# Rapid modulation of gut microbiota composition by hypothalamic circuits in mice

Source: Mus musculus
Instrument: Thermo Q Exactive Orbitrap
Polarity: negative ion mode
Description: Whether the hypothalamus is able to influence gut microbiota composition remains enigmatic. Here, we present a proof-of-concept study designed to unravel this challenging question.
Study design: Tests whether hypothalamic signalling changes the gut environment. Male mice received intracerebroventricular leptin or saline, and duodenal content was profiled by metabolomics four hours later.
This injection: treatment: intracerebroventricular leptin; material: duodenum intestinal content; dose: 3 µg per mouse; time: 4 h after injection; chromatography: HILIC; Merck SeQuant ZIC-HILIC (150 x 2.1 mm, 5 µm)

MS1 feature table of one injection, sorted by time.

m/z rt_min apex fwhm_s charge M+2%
242.8996 23.03 3.1e4 22 - -
143.0724 23.03 3.0e4 93 - -
91.0285 23.08 1.7e5 13 - -
194.0829 23.08 3.5e4 64 - -
159.0787 23.08 3.4e4 45 - -
131.0726 23.14 9.7e4 599 - -
206.9223 23.14 4.0e4 38 - -
175.9820 23.19 3.3e4 29 - -
180.0674 23.19 2.5e4 45 - -
96.0100 23.24 5.9e4 187 - -
316.9212 23.24 5.1e4 45 - -
175.0258 23.24 3.8e4 26 - -
157.9716 23.24 3.1e4 35 - -
140.0366 23.24 2.7e4 42 - -
183.8490 23.24 2.6e4 42 - -
91.0273 23.30 3.6e5 45 - -
90.9806 23.30 3.6e5 13 - -
237.9502 23.30 6.4e4 35 - -
238.9319 23.30 5.4e4 35 - -
154.9973 23.30 5.2e4 64 - -
116.9085 23.30 5.0e4 202 - -
299.9309 23.30 3.9e4 22 - -
113.0258 23.30 3.8e4 51 - -
292.9866 23.30 3.7e4 45 - -
333.9382 23.30 3.3e4 87 - -
299.9186 23.30 3.0e4 19 - -
61.9899 23.30 2.9e4 45 - -
171.0674 23.30 2.6e4 19 - -
204.9250 23.35 7.6e4 116 - -
224.9998 23.35 7.0e4 45 - -
248.9219 23.35 6.9e4 32 - -
181.9386 23.35 5.2e4 125 - -
282.9407 23.35 3.1e4 26 - -
144.0314 23.35 2.9e4 42 - -
145.0882 23.35 2.6e4 29 - -
183.0553 23.35 2.3e4 22 - -
180.9739 23.40 2.2e5 438 - -
231.9438 23.40 1.3e5 132 - -
257.8192 23.40 6.6e4 154 - -
264.9340 23.40 5.0e4 45 - -
453.2861 23.40 4.3e4 87 - -
132.0314 23.40 4.2e4 22 - -
286.9504 23.40 4.2e4 38 - -
289.9017 23.40 3.9e4 42 - -
192.0345 23.40 3.6e4 13 - -
159.0673 23.40 3.2e4 32 - -
152.9970 23.40 3.1e4 35 - -
315.8332 23.40 3.0e4 22 - -
68.9958 23.46 4.3e5 68 - -
90.9808 23.46 4.0e5 19 - -
91.0112 23.46 1.8e5 55 - -
182.9977 23.46 9.7e4 45 - -
213.9112 23.46 8.4e4 109 - -
146.9731 23.46 8.0e4 383 - -
170.8849 23.46 4.7e4 83 - -
112.0416 23.46 3.5e4 32 - -
155.0473 23.46 3.5e4 51 - -
313.9309 23.51 3.8e4 19 - -
303.0833 23.51 3.1e4 38 - -
92.9755 23.56 3.1e5 823 - -
228.0645 23.56 4.8e4 67 - -
115.0413 23.62 8.2e4 415 - -
258.9366 23.62 3.1e4 36 - -
92.0107 23.67 7.6e4 93 - -
270.9350 23.67 6.0e4 81 - -
104.0363 23.67 4.5e4 35 - -
199.8910 23.67 3.5e4 36 - -
90.9813 23.72 3.7e5 19 - -
194.9249 23.72 3.1e5 42 - -
247.8923 23.72 1.1e5 100 - -
328.9037 23.72 7.0e4 48 - -
190.9502 23.72 6.0e4 58 - -
148.9400 23.72 5.1e4 77 - -
182.9008 23.72 4.2e4 65 - -
129.0400 23.72 3.5e4 26 - -
165.9301 23.72 2.7e4 19 - -
226.9095 23.78 2.9e5 61 - -
146.9245 23.78 2.9e5 55 - -
216.8813 23.78 2.3e5 29 - -
260.9158 23.78 1.8e5 65 - -
209.9196 23.78 1.8e5 71 - -
148.9198 23.78 1.1e5 45 - -
262.9113 23.78 9.9e4 52 - -
182.9803 23.78 7.9e4 65 - -
102.9345 23.78 7.0e4 49 - -
136.8957 23.78 7.0e4 61 - -
163.9145 23.78 6.4e4 22 - -
196.9217 23.78 5.5e4 135 - -
250.8872 23.78 4.6e4 29 - -
452.3018 23.78 4.6e4 116 - -
340.8601 23.78 3.8e4 32 - -
176.8440 23.78 3.8e4 16 - -
90.9800 23.83 2.6e5 13 - -
228.9049 23.83 1.1e5 49 - -
277.9062 23.83 7.2e4 65 - -
182.9200 23.83 6.0e4 26 - -
345.8939 23.83 4.1e4 77 - -
245.9022 23.83 3.3e4 32 - -
91.0239 23.88 7.1e4 32 - -
127.9405 23.88 4.7e4 39 - -
249.8917 23.88 3.8e4 32 - -
153.9010 23.88 3.3e4 58 - -
197.9070 23.88 2.8e4 29 - -
177.9532 23.88 2.6e4 32 - -
206.9450 23.94 4.8e4 32 - -
330.8989 23.94 4.7e4 36 - -
143.0361 23.94 3.1e4 32 - -
195.0518 23.94 3.0e4 32 - -
90.9343 23.99 5.6e4 55 - -
388.8411 23.99 3.6e4 32 - -
90.9813 24.05 3.7e5 13 - -
91.0283 24.05 2.7e5 26 - -
102.9496 24.05 4.5e4 32 - -
279.9013 24.05 3.1e4 45 - -
158.0833 24.05 3.0e4 90 - -
294.8964 24.10 6.5e4 19 - -
96.9611 24.10 4.7e4 42 - -
90.9803 24.16 2.8e5 16 - -
126.0210 24.16 2.8e4 16 - -
91.0273 24.21 4.1e5 13 - -
123.0627 24.21 4.6e4 180 - -
210.9318 24.21 3.2e4 23 - -
90.9891 24.26 7.6e4 71 - -
394.8907 24.26 2.5e4 16 - -
90.9886 24.32 7.5e4 103 - -
292.8964 24.32 3.7e4 61 - -
245.9029 24.32 3.6e4 29 - -
193.0361 24.32 2.6e4 23 - -
144.0314 24.37 3.8e4 45 - -
228.0647 24.37 3.7e4 26 - -
264.9342 24.37 3.4e4 29 - -
255.9219 24.37 3.0e4 19 - -
229.0056 24.43 8.3e4 77 - -
196.9476 24.43 4.6e4 61 - -
115.0049 24.43 4.4e4 58 - -
399.2752 24.43 4.0e4 93 - -
127.0162 24.48 1.8e5 682 - -
211.9141 24.48 1.5e5 332 - -
182.9975 24.48 1.1e5 35 - -
114.0207 24.48 3.3e4 19 - -
279.2329 24.53 3.2e4 48 - -
332.8955 24.53 2.9e4 42 - -
245.9033 24.59 2.9e4 22 - -
201.1249 24.59 2.4e4 26 - -
219.8458 24.59 2.1e4 26 - -
91.0281 24.64 3.2e5 45 - -
146.9610 24.64 7.1e4 77 - -
136.0357 24.64 2.8e4 29 - -
68.9958 24.69 4.5e5 71 - -
238.9319 24.69 6.1e4 202 - -
90.9906 24.69 6.1e4 74 - -
154.9973 24.69 4.7e4 87 - -
159.0785 24.69 3.5e4 19 - -
129.0400 24.69 3.0e4 49 - -
91.0970 24.75 3.4e4 35 - -
187.0985 24.75 2.9e4 48 - -
129.9375 24.75 2.6e4 19 - -
194.0830 24.75 2.4e4 26 - -
134.0009 24.80 4.0e4 35 - -
453.2860 24.80 3.5e4 51 - -
182.9974 24.85 1.4e5 48 - -
96.9611 24.85 6.4e4 26 - -
282.9404 24.85 3.8e4 64 - -
303.0830 24.85 3.0e4 22 - -
183.0553 24.85 2.9e4 48 - -
91.0273 24.91 3.8e5 35 - -
265.8769 24.91 7.1e4 45 - -
143.0724 24.91 5.3e4 51 - -
171.9873 24.91 5.0e4 129 - -
316.8746 24.91 3.4e4 55 - -
316.9478 24.91 3.3e4 74 - -
157.0128 25.01 2.7e5 650 - -
159.9873 25.01 4.8e4 177 - -
158.0832 25.01 4.0e4 90 - -
246.8949 25.01 2.7e4 29 - -
68.9954 25.07 3.8e5 26 - -
182.9862 25.07 3.0e5 22 - -
130.9935 25.07 5.3e4 225 - -
257.9190 25.07 3.1e4 26 - -
91.0147 25.12 1.4e5 55 - -
209.9495 25.12 8.7e4 173 - -
191.9294 25.12 3.3e4 45 - -
160.9635 25.12 2.9e4 42 - -
90.9813 25.17 3.8e5 77 - -
146.9731 25.17 6.6e4 26 - -
187.8528 25.17 6.3e4 61 - -
210.8677 25.17 5.1e4 253 - -
184.9029 25.17 4.2e4 45 - -
328.9041 25.17 3.4e4 32 - -
299.9311 25.17 3.2e4 58 - -
242.8993 25.23 4.6e4 51 - -
272.9305 25.23 3.0e4 42 - -
178.9213 25.28 4.2e4 327 - -
207.9191 25.33 2.3e5 331 - -
148.9712 25.33 1.6e5 116 - -
240.9024 25.33 1.5e5 192 - -
187.8528 25.33 8.1e4 16 - -
265.9504 25.33 6.3e4 77 - -
188.8586 25.33 3.4e4 55 - -
209.0671 25.33 3.3e4 16 - -
145.0882 25.33 3.1e4 42 - -
132.8691 25.39 6.7e5 784 - -
186.8983 25.39 4.2e5 247 - -
182.9808 25.39 1.1e5 61 - -
275.9058 25.39 1.1e5 77 - -
195.8559 25.39 9.4e4 122 - -
121.0056 25.39 4.0e4 32 - -
139.0049 25.39 3.4e4 71 - -
165.0426 25.39 3.4e4 19 - -
182.9975 25.44 1.3e5 106 - -
168.8372 25.44 1.3e5 93 - -
213.9172 25.44 8.5e4 90 - -
199.8505 25.44 7.5e4 39 - -
235.9264 25.44 7.4e4 87 - -
214.8914 25.44 5.7e4 74 - -
142.9973 25.44 4.9e4 203 - -
154.9293 25.44 4.6e4 26 - -
183.8492 25.44 4.1e4 71 - -
196.9474 25.44 3.5e4 22 - -
176.8442 25.44 2.9e4 35 - -
316.9100 25.44 2.4e4 13 - -
245.9024 25.49 2.9e4 61 - -
220.9628 25.55 3.3e4 26 - -
68.9958 25.60 5.2e5 26 - -
239.9038 25.60 1.2e5 109 - -
187.8704 25.60 7.5e4 54 - -
183.0046 25.60 3.4e4 19 - -
172.8310 25.65 9.7e4 106 - -
174.8294 25.65 3.6e4 106 - -
159.0786 25.65 3.6e4 74 - -
224.9090 25.71 1.6e5 247 - -
197.8528 25.71 1.2e5 125 - -
292.8960 25.71 5.4e4 39 - -
155.8753 25.71 4.9e4 80 - -
157.9717 25.71 3.8e4 64 - -
303.0833 25.71 2.8e4 29 - -
129.9375 25.71 2.7e4 23 - -
182.9862 25.76 3.1e5 35 - -
170.8342 25.76 1.7e5 141 - -
92.0107 25.76 6.7e4 39 - -
184.9034 25.76 2.4e4 16 - -
192.8562 25.82 4.4e4 106 - -
117.9299 25.87 3.6e4 45 - -
90.9813 25.92 3.7e5 52 - -
98.0256 25.92 6.5e4 106 - -
164.9580 25.92 4.6e4 106 - -
264.9342 25.98 3.2e4 32 - -
225.9269 26.03 6.6e4 103 - -
182.9827 26.09 1.8e5 26 - -
146.9841 26.09 1.0e5 212 - -
146.9610 26.09 7.7e4 55 - -
217.8779 26.09 6.6e4 276 - -
108.0135 26.09 4.0e4 61 - -
399.2748 26.09 3.8e4 55 - -
103.0048 26.09 3.4e4 39 - -
187.0985 26.09 3.3e4 39 - -
91.0276 26.14 3.4e5 26 - -
191.8630 26.19 4.4e4 145 - -
194.9062 26.19 3.6e4 26 - -
187.8722 26.25 8.2e4 19 - -
248.8869 26.25 6.5e4 119 - -
255.9217 26.25 4.4e4 39 - -
182.9227 26.25 3.1e4 74 - -
212.8852 26.30 4.7e5 253 - -
124.8923 26.30 1.1e5 208 - -
160.8801 26.30 4.5e4 51 - -
136.0357 26.30 4.1e4 86 - -
138.0321 26.30 4.0e4 67 - -
219.0146 26.30 3.5e4 32 - -
90.9862 26.35 7.5e4 48 - -
91.0217 26.35 4.9e4 22 - -
279.2329 26.35 4.2e4 19 - -
130.0885 26.35 4.0e4 45 - -
183.8988 26.35 3.9e4 58 - -
161.0466 26.35 3.7e4 22 - -
165.0314 26.35 2.9e4 32 - -
91.0280 26.41 3.0e5 32 - -
187.8702 26.41 8.7e4 42 - -
185.0130 26.41 2.5e4 38 - -
68.9957 26.46 6.1e5 13 - -
146.9731 26.46 9.0e4 208 - -
183.0006 26.46 6.9e4 35 - -
232.9251 26.46 3.2e4 83 - -
349.8578 26.51 4.9e4 151 - -
148.9811 26.51 4.3e4 93 - -
303.0833 26.51 3.5e4 35 - -
459.8573 26.51 3.3e4 61 - -
168.9821 26.51 3.3e4 16 - -
116.9299 26.57 2.2e5 240 - -
215.8811 26.57 2.1e5 247 - -
182.9978 26.57 1.8e5 103 - -
147.9641 26.57 1.0e5 298 - -
187.8707 26.57 8.9e4 32 - -
181.9481 26.57 7.4e4 54 - -
313.9308 26.57 6.1e4 93 - -
316.8744 26.57 4.1e4 103 - -
184.9030 26.57 3.7e4 70 - -
68.9958 26.62 6.3e5 26 - -
91.0275 26.62 3.4e5 26 - -
82.9465 26.62 6.5e4 141 - -
158.0832 26.62 5.0e4 38 - -
114.0209 26.62 3.8e4 29 - -
188.8585 26.67 3.6e4 58 - -
146.9609 26.78 8.9e4 35 - -
160.8980 26.78 3.8e4 42 - -
122.9769 26.78 3.5e4 19 - -
182.9808 26.83 1.7e5 64 - -
104.9550 26.83 1.5e5 305 - -
187.8530 26.83 9.5e4 116 - -
91.9908 26.83 6.3e4 118 - -
214.9540 26.83 5.5e4 212 - -
286.9507 26.83 4.7e4 96 - -
299.9308 26.83 4.4e4 70 - -
136.0525 26.83 2.5e4 32 - -
235.9538 26.89 7.0e5 160 - -
291.8989 26.89 8.3e4 48 - -
237.9503 26.89 7.2e4 128 - -
312.9288 26.89 4.9e4 45 - -
176.8441 26.89 4.2e4 38 - -
148.0449 26.89 4.1e4 61 - -
157.9718 26.89 3.6e4 54 - -
122.8955 26.94 3.1e5 231 - -
157.8844 26.94 8.6e4 234 - -
244.9854 26.94 3.9e4 54 - -
213.8841 26.99 1.7e5 218 - -
188.8955 26.99 1.6e5 208 - -
172.9587 26.99 1.4e5 157 - -
236.9534 26.99 7.0e4 103 - -
195.9065 26.99 7.0e4 77 - -
272.9115 26.99 4.0e4 70 - -
90.9858 26.99 3.9e4 35 - -
187.0985 26.99 3.8e4 42 - -
195.8116 26.99 3.7e4 48 - -
178.8435 26.99 2.5e4 29 - -
168.8880 27.05 3.1e5 250 - -
262.8534 27.05 4.2e4 74 - -
242.8994 27.05 3.9e4 74 - -
134.0189 27.05 3.7e4 29 - -
172.0274 27.05 3.6e4 29 - -
244.8963 27.05 2.6e4 13 - -
68.9958 27.10 6.9e5 19 - -
94.0121 27.10 4.9e4 189 - -
117.9299 27.10 4.6e4 19 - -
136.8958 27.10 4.2e4 128 - -
189.8706 27.10 4.0e4 26 - -
91.0344 27.10 3.3e4 35 - -
61.9752 27.10 2.3e4 45 - -
91.0274 27.15 3.3e5 51 - -
145.8633 27.15 6.7e4 224 - -
390.8539 27.15 4.7e4 102 - -
139.8738 27.15 4.2e4 80 - -
453.2850 27.15 2.9e4 26 - -
155.0474 27.15 2.8e4 22 - -
115.0161 27.15 2.4e4 26 - -
165.0427 27.21 3.9e4 42 - -
129.0400 27.21 3.6e4 42 - -
187.8705 27.26 1.1e5 99 - -
229.0096 27.26 7.4e4 29 - -
214.8916 27.26 6.8e4 170 - -
316.9102 27.26 4.7e4 147 - -
183.8988 27.26 3.8e4 54 - -
152.9970 27.26 2.7e4 32 - -
286.9115 27.31 5.5e4 112 - -
229.9373 27.31 3.9e4 51 - -
213.9378 27.31 3.8e4 26 - -
208.9350 27.37 3.2e5 199 - -
182.9826 27.37 2.3e5 29 - -
316.9211 27.37 2.3e5 189 - -
170.8850 27.37 9.5e4 247 - -
347.8609 27.37 7.6e4 99 - -
132.0314 27.37 5.1e4 346 - -
363.8346 27.37 4.3e4 103 - -
145.9509 27.42 8.8e4 237 - -
374.8798 27.42 8.1e4 163 - -
417.8729 27.42 5.1e4 128 - -
164.0726 27.42 4.9e4 106 - -
159.0785 27.42 3.8e4 42 - -
220.9272 27.42 3.2e4 26 - -
319.8269 27.42 3.1e4 19 - -
233.9302 27.42 2.8e4 42 - -
139.8739 27.47 4.4e4 71 - -
102.9497 27.47 3.6e4 32 - -
146.9609 27.53 7.7e4 26 - -
118.0172 27.53 3.9e4 45 - -
282.9404 27.53 3.3e4 13 - -
187.8531 27.63 9.8e4 128 - -
209.9347 27.63 5.4e4 154 - -
190.8555 27.63 3.4e4 25 - -
399.2749 27.63 2.7e4 22 - -
210.9320 27.69 1.4e5 167 - -
104.0362 27.69 5.3e4 42 - -
325.8621 27.69 2.4e4 38 - -
163.8739 27.74 1.3e5 157 - -
401.8987 27.74 8.8e4 147 - -
265.9114 27.74 3.5e4 48 - -
232.9318 27.79 8.2e4 54 - -
264.8799 27.79 8.1e4 141 - -
153.9011 27.79 4.6e4 202 - -
144.9786 27.79 3.7e4 195 - -
209.0672 27.79 3.5e4 151 - -
